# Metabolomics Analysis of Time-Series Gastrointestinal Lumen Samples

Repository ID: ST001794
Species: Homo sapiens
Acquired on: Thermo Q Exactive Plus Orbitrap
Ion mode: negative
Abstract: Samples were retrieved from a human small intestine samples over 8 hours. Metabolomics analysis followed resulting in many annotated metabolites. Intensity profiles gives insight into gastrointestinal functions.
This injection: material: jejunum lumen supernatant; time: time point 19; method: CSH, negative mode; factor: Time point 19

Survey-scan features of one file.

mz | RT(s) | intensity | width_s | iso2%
358.1493 | 24 | 2.9e5 | 2 | -
161.0438 | 24 | 2.5e5 | 2 | -
186.9842 | 24 | 2.4e5 | 3 | -
165.9815 | 24 | 2.4e5 | 2 | -
135.0341 | 24 | 2.1e5 | 5 | -
223.0807 | 24 | 1.7e5 | 2 | -
505.3729 | 24 | 1.2e5 | 2 | -
157.0349 | 25 | 5.0e5 | 2 | -
377.2707 | 25 | 4.5e5 | 2 | -
199.0364 | 25 | 4.1e5 | 2 | -
197.0665 | 25 | 3.6e5 | 2 | -
180.0647 | 25 | 3.1e5 | 1 | -
260.9156 | 25 | 1.8e5 | 3 | -
335.0757 | 25 | 1.6e5 | 2 | -
256.2348 | 25 | 1.5e5 | 4 | -
215.1467 | 25 | 1.3e5 | 3 | -
463.3259 | 25 | 1.2e5 | 2 | -
147.9447 | 25 | 1.6e5 | 3 | -
157.0852 | 25 | 4.6e5 | 4 | -
138.9857 | 25 | 3.5e5 | 3 | -
164.0699 | 25 | 3.2e5 | 4 | -
387.0244 | 25 | 1.7e5 | 1 | -
143.0194 | 25 | 1.7e5 | 4 | -
203.0809 | 25 | 8.7e4 | 3 | -
223.0186 | 26 | 4.3e5 | 5 | -
153.0138 | 26 | 1.6e5 | 3 | -
213.0173 | 26 | 1.1e5 | 5 | -
152.0174 | 26 | 1.1e5 | 3 | -
130.9424 | 26 | 1.0e5 | 2 | -
446.2888 | 27 | 2.7e5 | 2 | -
546.3023 | 27 | 2.6e5 | 2 | -
378.0997 | 27 | 1.9e5 | 2 | -
324.1776 | 27 | 1.7e5 | 2 | -
116.0748 | 27 | 1.0e5 | 2 | -
225.1590 | 27 | 3.0e5 | 2 | -
256.1904 | 27 | 3.0e5 | 2 | -
205.0428 | 27 | 2.8e5 | 3 | -
156.9891 | 27 | 2.8e5 | 4 | -
285.1804 | 27 | 2.7e5 | 2 | -
352.0843 | 27 | 2.4e5 | 2 | -
